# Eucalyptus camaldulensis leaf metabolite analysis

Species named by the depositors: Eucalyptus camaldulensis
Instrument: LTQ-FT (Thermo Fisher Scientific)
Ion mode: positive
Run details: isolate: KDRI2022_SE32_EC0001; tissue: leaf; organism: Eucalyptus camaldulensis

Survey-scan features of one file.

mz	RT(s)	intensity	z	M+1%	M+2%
1047.490	2190	1.5e5	1	51	16
311.149	2190	1.3e5	1	19	-
1169.577	2190	1.3e5	-	-	-
985.466	2190	1.1e5	-	-	-
675.323	2190	1.0e5	1	36	-
657.283	2190	9.8e4	1	48	-
513.252	2190	9.7e4	1	23	-
532.242	2190	8.9e4	2	58	-
495.259	2190	8.8e4	1	30	-
265.148	2190	8.1e4	-	-	-
1045.009	2190	7.3e4	2	85	-
329.152	2190	7.3e4	1	22	-
420.699	2190	6.9e4	2	53	-
535.232	2192	1.4e5	1	26	-
807.347	2194	1.9e5	1	37	-
515.213	2194	6.9e4	-	-	-
547.237	2197	1.5e5	-	-	-
551.283	2199	7.1e4	-	-	-
562.250	2201	7.9e4	-	-	-
385.186	2203	1.2e5	-	-	-
521.202	2205	8.7e4	1	25	-
572.307	2207	1.7e5	-	-	-
577.262	2207	1.7e5	1	28	-
615.208	2212	3.2e5	1	28	7
673.214	2214	1.6e5	1	33	-
533.257	2215	3.8e5	1	15	-
528.302	2215	1.3e5	1	28	-
497.202	2222	1.9e5	1	24	-
519.184	2222	1.1e5	1	20	-
514.229	2222	8.1e4	1	34	-
376.038	2224	2.0e5	-	-	-
235.181	2224	1.3e5	-	-	-
639.299	2226	1.0e5	1	20	-
625.247	2228	8.8e4	1	16	-
674.303	2228	7.5e4	1	28	-
1031.505	2231	1.6e5	1	50	-
522.273	2231	1.4e5	1	18	-
522.284	2231	1.1e5	1	12	-
527.228	2231	1.1e5	1	16	-
1026.550	2231	1.1e5	1	60	23
522.291	2232	7.9e5	1	22	3
527.247	2232	7.0e5	1	23	-
487.254	2232	4.6e5	1	25	-
561.234	2237	9.1e4	1	25	-
521.202	2242	3.9e6	1	30	3
521.184	2242	7.3e5	1	26	2
1041.399	2242	4.7e5	1	58	20
503.192	2242	2.3e5	1	26	-
543.184	2242	1.9e5	1	20	-
522.199	2242	1.5e5	1	6	20
260.601	2242	1.5e5	2	25	-
1063.381	2242	8.7e4	1	61	-
1033.466	2243	3.2e5	1	53	18
1055.448	2243	1.3e5	1	75	-
530.277	2245	2.1e5	1	23	-
530.306	2245	1.6e5	1	27	25
530.289	2245	1.3e5	-	-	-
535.232	2245	1.1e5	1	24	-
265.149	2245	6.8e4	-	-	-
530.297	2247	1.6e6	1	22	2
535.252	2247	6.0e5	1	26	-
513.270	2247	4.3e5	1	25	-
1047.516	2247	3.2e5	1	54	17
1042.561	2247	3.2e5	1	60	19
841.424	2247	2.0e5	1	42	-
347.170	2247	9.8e4	1	22	-
329.160	2248	1.1e5	1	17	-
704.329	2251	2.4e5	1	39	-
709.284	2251	2.1e5	1	36	-
687.302	2251	1.6e5	1	33	-
633.293	2251	1.2e5	1	22	-
497.202	2252	1.5e5	1	24	-
661.284	2258	9.0e4	1	33	-
499.291	2264	7.1e5	1	30	-
615.208	2264	2.3e5	1	29	-
1020.561	2264	6.8e4	-	-	-
516.317	2267	1.7e5	1	24	-
499.274	2267	1.0e5	1	33	-
499.284	2267	7.9e4	1	27	-
633.293	2269	1.1e5	1	27	-
509.273	2269	1.1e5	1	22	-
504.317	2269	7.6e4	1	28	-
235.181	2280	9.5e4	-	-	-
378.035	2288	1.7e5	-	-	-
235.181	2288	1.4e5	-	-	-
521.202	2293	2.2e6	1	28	3
521.184	2293	4.0e5	1	25	-
543.184	2293	3.4e5	1	22	-
503.192	2293	2.0e5	1	24	-
1041.398	2293	1.7e5	1	56	22
1063.380	2293	1.1e5	1	56	-
260.601	2293	7.6e4	2	36	-
708.381	2295	1.7e5	1	50	-
521.196	2295	1.6e5	1	55	-
713.336	2297	1.8e5	1	24	6
535.218	2299	4.5e5	1	30	3
673.214	2299	2.1e5	1	37	-
535.198	2299	7.4e4	1	22	-
631.203	2300	1.6e5	1	32	7
551.286	2300	1.2e5	1	36	-
530.296	2300	7.9e4	1	20	-
563.227	2316	7.9e4	1	24	-
563.249	2317	5.9e5	1	25	3
479.189	2317	1.9e5	1	23	-
474.234	2317	1.2e5	1	24	-
235.181	2323	9.9e4	1	14	-
376.038	2325	2.0e5	1	19	-
877.351	2325	7.0e4	1	46	-
724.376	2327	1.3e5	1	49	-
729.332	2327	1.1e5	1	45	8
499.291	2332	1.1e5	1	25	-
376.038	2334	1.9e5	-	-	-
521.272	2334	1.4e5	1	27	-
516.317	2334	1.2e5	1	20	-
810.417	2337	1.5e5	2	82	-
277.178	2337	8.1e4	1	21	-
531.366	2338	1.4e5	1	34	-
673.214	2342	6.8e4	1	42	-
535.218	2343	1.1e5	1	27	-
645.292	2348	3.4e5	1	33	8
235.181	2348	1.1e5	-	-	-
667.274	2348	8.3e4	1	30	-
376.038	2356	2.0e5	-	-	-
610.285	2356	1.3e5	-	-	-
235.181	2366	1.3e5	1	15	-
376.038	2369	1.8e5	-	-	-
235.181	2369	1.3e5	1	16	-
549.233	2369	1.2e5	1	38	-
235.181	2394	1.0e5	1	23	-
376.038	2406	1.7e5	-	-	-
235.181	2406	1.1e5	-	-	-
643.277	2412	1.5e5	1	40	-
235.181	2424	9.5e4	-	-	-
376.038	2426	1.4e5	1	21	-
235.181	2441	8.2e4	1	4	-
1032.532	2467	6.9e4	1	48	-
407.193	2472	8.1e4	-	-	-
657.277	2479	2.3e6	1	48	10
329.142	2479	6.2e5	2	28	-
657.249	2479	5.3e5	1	40	7
638.235	2479	2.8e5	1	36	4
658.270	2479	2.0e5	1	11	-
407.193	2479	1.7e5	1	21	-
235.181	2479	1.3e5	-	-	-
329.135	2479	1.3e5	2	34	-
329.139	2479	1.0e5	1	24	-
328.631	2479	9.4e4	2	20	-
328.639	2479	8.7e4	1	22	-
1313.547	2479	7.6e4	1	60	20
308.001	2479	7.4e4	1	12	68
376.038	2481	1.8e5	1	21	-
235.181	2482	1.0e5	-	-	-
235.181	2498	1.0e5	-	-	-
235.181	2505	8.9e4	-	-	-
376.038	2516	1.2e5	-	-	-
235.181	2520	1.0e5	1	15	-
699.357	2525	7.6e4	1	33	-
694.402	2525	7.5e4	1	30	-
646.232	2532	2.4e5	1	40	6
376.038	2532	1.5e5	1	20	-
481.426	2532	9.9e4	1	33	-
657.277	2536	9.9e5	1	46	10
657.248	2536	1.8e5	1	46	8
658.270	2536	8.4e4	1	17	-
407.193	2536	8.3e4	1	19	-
329.142	2538	2.5e5	1	5	-
378.035	2546	1.1e5	-	-	-
235.181	2546	1.0e5	1	13	-
599.410	2548	2.7e5	1	49	9
376.040	2548	1.2e5	-	-	-
694.402	2553	7.1e4	1	32	-
271.188	2565	9.2e4	1	14	-
271.188	2569	8.2e4	1	15	-
271.188	2573	8.2e4	-	-	-
376.038	2592	1.2e5	-	-	-
376.038	2603	9.4e4	-	-	-
376.038	2614	1.1e5	-	-	-
646.232	2621	7.4e4	1	47	5
235.181	2637	8.4e4	1	19	-
235.181	2642	9.1e4	-	-	-
376.038	2663	8.6e4	-	-	-
235.181	2665	8.0e4	1	6	4
376.038	2692	8.9e4	1	21	82
235.181	2692	7.5e4	1	18	-
904.529	2694	7.0e4	1	61	18
376.038	2706	7.5e4	-	-	-
235.181	2707	6.9e4	1	16	-
920.524	2707	6.9e4	1	54	16
1124.683	2713	1.3e5	-	-	-
376.038	2713	8.1e4	-	-	-
904.529	2713	7.4e4	1	50	15
920.523	2725	7.1e4	1	51	14
376.038	2765	7.0e4	-	-	-
1123.680	2799	1.9e5	-	-	-
455.280	2839	2.4e5	1	33	4
473.290	2839	1.8e5	1	33	4
376.038	2848	6.9e4	1	19	-
747.430	2875	1.4e5	1	34	8
742.475	2875	9.7e4	1	37	8
505.280	2896	6.9e4	1	28	-
